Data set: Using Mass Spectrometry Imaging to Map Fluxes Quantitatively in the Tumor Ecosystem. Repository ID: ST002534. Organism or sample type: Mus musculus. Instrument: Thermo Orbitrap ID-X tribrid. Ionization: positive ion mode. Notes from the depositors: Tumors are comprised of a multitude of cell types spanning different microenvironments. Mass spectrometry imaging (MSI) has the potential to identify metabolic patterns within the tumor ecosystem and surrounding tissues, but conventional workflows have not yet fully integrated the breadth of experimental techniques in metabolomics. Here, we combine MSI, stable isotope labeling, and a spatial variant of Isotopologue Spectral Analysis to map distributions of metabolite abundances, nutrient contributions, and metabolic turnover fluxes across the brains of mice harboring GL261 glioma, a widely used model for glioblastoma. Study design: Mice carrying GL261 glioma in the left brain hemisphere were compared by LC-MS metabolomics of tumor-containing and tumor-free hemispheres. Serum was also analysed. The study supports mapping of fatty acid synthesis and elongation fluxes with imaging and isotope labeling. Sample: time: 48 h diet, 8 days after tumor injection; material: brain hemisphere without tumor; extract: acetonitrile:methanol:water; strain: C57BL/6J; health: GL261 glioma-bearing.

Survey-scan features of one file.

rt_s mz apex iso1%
35 102.128 3.9e4 -
35 127.073 2.7e4 -
35 116.143 9.5e3 -
35 106.052 8.6e3 -
35 123.100 7.9e3 -
35 132.102 6.8e3 -
35 90.021 6.8e3 -
37 171.113 7.0e4 -
37 239.139 6.9e4 -
37 332.331 5.6e4 22
37 81.044 3.7e4 -
37 194.084 3.7e4 -
37 130.159 1.8e4 -
37 121.966 1.4e4 -
37 666.586 1.4e4 -
37 202.180 1.4e4 -
37 203.085 1.2e4 -
37 93.045 1.1e4 -
37 550.628 1.1e4 -
37 268.104 1.0e4 -
37 88.112 9.4e3 -
37 651.567 9.1e3 -
37 199.180 7.1e3 -
37 93.034 4.3e3 -
39 890.638 5.1e4 -
39 104.037 4.3e4 -
39 92.035 1.7e4 -
39 305.303 1.2e4 -
39 132.056 9.1e3 -
39 116.037 5.2e3 -
40 492.324 7.4e4 -
40 93.060 7.0e4 -
40 627.535 5.9e4 -
40 105.044 7.4e3 -
40 107.060 3.6e3 -
44 90.178 7.6e4 -
44 860.615 7.5e4 -
44 820.586 6.9e4 -
44 731.578 6.2e4 -
45 814.632 8.0e4 -
45 718.539 5.3e4 -
45 488.395 5.3e4 -
47 464.358 5.8e4 -
47 816.646 5.6e4 -
47 184.073 4.8e4 -
47 184.070 4.0e4 -
47 755.640 4.0e4 -
47 84.733 3.4e4 -
49 752.630 8.2e4 -
49 190.145 7.3e4 -
49 797.588 6.8e4 -
49 825.651 6.1e4 -
49 804.554 5.8e4 -
49 354.285 5.3e4 -
49 89.730 4.2e4 -
49 91.028 3.7e4 -
49 803.665 3.5e4 -
49 364.284 2.8e4 -
50 830.569 8.0e4 -
50 84.510 6.7e4 -
50 87.400 6.5e4 -
50 267.172 6.3e4 -
50 307.248 5.7e4 -
50 536.165 4.8e4 -
50 295.117 4.6e4 -
50 800.654 4.5e4 -
50 190.396 3.5e4 -
50 815.637 3.4e4 -
50 621.303 3.3e4 -
52 720.553 7.5e4 -
52 703.575 7.2e4 -
52 740.589 7.0e4 -
52 720.590 6.7e4 -
52 741.592 5.9e4 -
52 226.180 5.6e4 -
52 84.510 5.1e4 -
52 403.232 3.9e4 -
52 81.395 3.9e4 -
52 336.326 3.8e4 -
52 756.553 3.5e4 -
52 810.556 3.3e4 -
52 352.321 3.3e4 -
52 133.063 3.1e4 -
54 839.616 7.7e4 -
54 264.180 7.6e4 -
54 228.196 7.5e4 -
54 306.300 7.0e4 -
54 291.253 6.4e4 -
54 336.311 5.7e4 -
54 229.143 5.4e4 -
54 696.438 3.5e4 -
55 315.134 7.0e4 -
55 175.132 6.3e4 -
55 397.201 5.8e4 -
55 652.411 4.6e4 -
55 289.216 4.5e4 -
55 123.080 3.1e4 -
57 237.170 8.0e4 -
57 520.332 7.9e4 -
57 408.369 7.1e4 -
